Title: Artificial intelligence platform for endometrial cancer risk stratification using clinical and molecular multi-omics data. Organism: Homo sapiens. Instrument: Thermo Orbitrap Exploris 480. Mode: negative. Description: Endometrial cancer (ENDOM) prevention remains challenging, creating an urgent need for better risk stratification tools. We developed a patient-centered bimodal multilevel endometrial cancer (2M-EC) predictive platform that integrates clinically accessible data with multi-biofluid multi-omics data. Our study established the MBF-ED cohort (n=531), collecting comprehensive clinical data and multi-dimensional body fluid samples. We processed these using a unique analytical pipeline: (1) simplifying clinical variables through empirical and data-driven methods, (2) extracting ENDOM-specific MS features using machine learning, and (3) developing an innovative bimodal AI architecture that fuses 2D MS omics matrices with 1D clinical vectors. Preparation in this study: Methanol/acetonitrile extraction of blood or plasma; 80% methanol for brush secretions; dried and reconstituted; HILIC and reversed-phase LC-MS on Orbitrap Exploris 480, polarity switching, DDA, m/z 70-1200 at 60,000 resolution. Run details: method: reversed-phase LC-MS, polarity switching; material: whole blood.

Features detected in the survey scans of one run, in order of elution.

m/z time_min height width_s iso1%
567.006 1.14 7.4e5 15 -
168.952 1.14 6.5e5 9 -
305.023 1.15 6.5e6 21 -
223.020 1.15 3.6e6 22 11
627.138 1.15 3.6e6 21 24
456.972 1.15 5.4e5 6 -
142.020 1.16 2.4e6 26 -
358.995 1.16 1.6e6 9 -
376.096 1.16 1.5e6 15 -
458.099 1.16 1.3e6 11 -
172.075 1.16 6.5e5 11 -
440.998 1.17 1.7e6 16 -
190.043 1.17 1.5e6 20 -
154.974 1.17 1.3e6 9 -
643.109 1.17 1.1e6 37 -
465.990 1.17 8.8e5 26 -
167.010 1.17 8.2e5 6 -
523.001 1.17 7.2e5 10 -
494.969 1.17 5.7e5 11 -
188.046 1.18 4.1e6 19 -
266.062 1.18 3.5e6 11 12
264.934 1.18 2.8e6 10 -
294.092 1.18 2.1e6 28 -
328.965 1.18 6.8e5 7 -
519.049 1.18 5.5e5 12 -
169.025 1.19 1.1e6 13 -
608.083 1.19 5.4e5 17 -
152.978 1.20 2.5e6 9 -
347.040 1.20 2.1e6 9 -
283.164 1.20 1.7e6 13 -
238.025 1.20 1.1e6 8 -
481.094 1.20 1.1e6 9 -
189.003 1.20 9.6e5 7 -
228.064 1.20 8.1e5 9 -
288.077 1.20 6.9e5 13 -
124.015 1.21 4.1e6 10 -
271.006 1.21 3.6e6 9 -
168.018 1.21 2.6e6 11 -
246.961 1.21 1.4e6 9 -
503.075 1.21 9.7e5 10 40
368.983 1.21 8.3e5 11 -
541.030 1.21 6.2e5 7 -
474.073 1.21 6.1e5 6 -
320.097 1.21 6.0e5 8 -
156.991 1.22 2.5e6 22 -
353.009 1.22 2.3e6 11 -
99.006 1.22 1.9e6 26 -
183.016 1.22 1.7e6 15 -
605.156 1.22 1.6e6 31 -
166.013 1.22 1.3e6 11 -
224.980 1.22 1.2e6 9 -
284.052 1.22 1.2e6 8 -
262.070 1.24 2.1e6 9 12
202.048 1.24 1.9e6 10 -
279.034 1.24 1.8e6 10 -
249.024 1.24 1.3e6 10 -
320.997 1.24 1.3e6 21 -
218.022 1.24 5.6e5 10 -
114.056 1.25 1.1e6 16 -
272.099 1.25 9.1e5 15 -
485.002 1.25 7.8e5 13 -
463.010 1.26 6.7e5 12 -
96.970 1.27 5.4e6 4 -
116.972 1.27 3.8e6 3 -
227.101 1.27 1.5e6 20 -
247.045 1.28 6.1e5 11 -
702.028 1.28 5.4e5 16 -
447.034 1.29 1.3e6 8 -
176.044 1.29 7.7e5 13 -
96.970 1.30 5.9e6 5 -
365.031 1.30 1.7e6 20 26
321.019 1.30 6.3e5 11 -
131.083 1.32 1.4e6 27 -
300.046 1.32 6.2e5 9 -
117.019 1.34 3.8e6 7 7
88.040 1.34 8.7e5 19 -
236.065 1.34 8.4e5 15 -
213.086 1.34 8.3e5 13 -
192.990 1.34 5.7e5 10 -
381.008 1.35 8.6e5 23 -
145.098 1.36 1.8e6 31 -
266.076 1.36 1.2e6 33 -
257.112 1.36 9.4e5 32 -
247.078 1.36 9.4e5 10 -
276.085 1.37 2.3e6 15 19
290.101 1.38 2.6e6 8 -
260.023 1.38 8.1e5 9 -
185.031 1.39 1.1e6 8 -
280.091 1.39 1.0e6 10 -
185.043 1.40 6.3e6 10 7
239.015 1.40 2.6e6 9 -
160.999 1.40 1.7e6 9 -
162.996 1.41 7.4e5 7 -
271.127 1.41 5.7e5 9 -
212.021 1.41 5.5e5 29 -
337.032 1.42 8.3e5 36 -
279.096 1.42 6.6e5 7 -
293.050 1.42 5.5e5 12 -
154.062 1.44 6.5e6 38 -
112.052 1.44 2.9e6 31 -
261.029 1.44 9.9e5 8 -
340.000 1.44 6.7e5 44 -
265.080 1.44 5.7e5 11 -
151.026 1.45 4.2e6 6 7
153.067 1.45 8.0e5 5 -
235.070 1.45 5.7e5 15 -
348.998 1.46 9.1e5 42 -
411.033 1.48 7.6e5 27 -
279.039 1.49 4.4e6 5 11
171.015 1.49 1.3e6 27 -
333.094 1.49 1.1e6 5 -
110.025 1.49 6.6e5 8 -
680.047 1.49 6.1e5 33 -
269.088 1.49 5.7e5 7 -
347.109 1.49 5.5e5 5 -
336.037 1.50 1.2e6 33 -
231.036 1.50 5.6e5 17 -
215.067 1.51 5.2e6 84 -
176.981 1.51 1.9e6 70 -
112.052 1.52 2.8e6 9 -
658.067 1.52 1.0e6 31 -
178.978 1.54 1.1e6 25 -
316.045 1.54 9.1e5 37 -
96.970 1.56 5.8e6 9 -
91.030 1.57 5.3e6 3 -
185.031 1.57 9.0e5 3 -
320.062 1.57 5.8e5 31 -
302.051 1.57 5.8e5 22 -
73.029 1.58 3.6e6 3 -
232.028 1.58 1.9e6 3 -
216.034 1.58 1.9e6 3 8
197.068 1.58 1.2e6 3 -
177.023 1.58 1.2e6 3 -
263.023 1.58 1.1e6 3 -
129.019 1.58 1.1e6 4 -
104.025 1.58 9.7e5 3 -
362.051 1.58 9.5e5 3 -
187.109 1.58 9.2e5 3 -
85.029 1.58 9.2e5 5 -
229.069 1.58 8.3e5 4 -
219.077 1.58 7.8e5 3 -
245.114 1.58 7.4e5 3 -
151.051 1.58 7.1e5 3 -
128.072 1.58 6.6e5 3 -
144.067 1.58 5.8e5 3 -
173.009 1.59 1.5e6 3 -
256.015 1.59 1.0e6 78 -
172.098 1.59 7.6e5 5 -
92.025 1.59 7.4e5 5 -
227.984 1.59 6.2e5 61 -
335.035 1.60 5.1e6 42 -
292.140 1.60 1.8e6 5 -
227.054 1.61 2.6e6 4 -
347.003 1.61 2.2e6 60 -
200.013 1.61 1.4e6 4 -
197.043 1.61 1.2e6 3 -
365.135 1.61 1.2e6 3 -
302.101 1.61 1.0e6 3 -
343.967 1.61 9.7e5 147 -
87.045 1.61 7.9e5 4 -
315.050 1.61 6.7e5 27 -
172.999 1.61 6.6e5 3 -
257.052 1.61 5.8e5 3 -
401.953 1.62 5.9e5 78 -
78.959 1.63 3.5e6 11 -
112.052 1.63 2.6e6 10 -
190.051 1.65 2.0e6 5 -
314.055 1.65 1.5e6 38 -
146.061 1.65 8.7e5 7 -
207.077 1.65 8.4e5 5 -
144.045 1.65 6.6e5 7 -
236.053 1.66 5.9e5 16 -
300.005 1.67 5.2e6 92 -
329.030 1.68 5.3e6 43 13
351.011 1.68 3.7e6 44 -
345.999 1.68 2.8e6 100 -
388.086 1.68 1.7e6 9 36
464.072 1.68 6.8e5 8 34
198.041 1.68 6.1e5 4 -
369.005 1.69 1.4e6 73 -
341.123 1.69 1.4e6 5 -
433.135 1.69 1.2e6 4 -
255.060 1.69 1.1e6 76 -
522.095 1.69 1.1e6 8 46
404.064 1.69 1.1e6 9 24
284.031 1.69 1.1e6 13 -
182.046 1.69 7.9e5 7 -
298.017 1.69 7.6e5 7 -
249.049 1.69 6.3e5 5 -
544.090 1.69 5.8e5 7 -
322.061 1.70 6.2e6 7 15
276.085 1.70 6.0e6 6 14
411.141 1.70 3.2e6 5 39
427.119 1.70 2.4e6 5 23
516.199 1.70 1.9e6 3 32
282.039 1.70 1.4e6 7 -
173.104 1.70 1.3e6 62 -
72.009 1.70 1.2e6 6 -
367.106 1.70 1.2e6 5 -
257.078 1.70 1.0e6 4 -
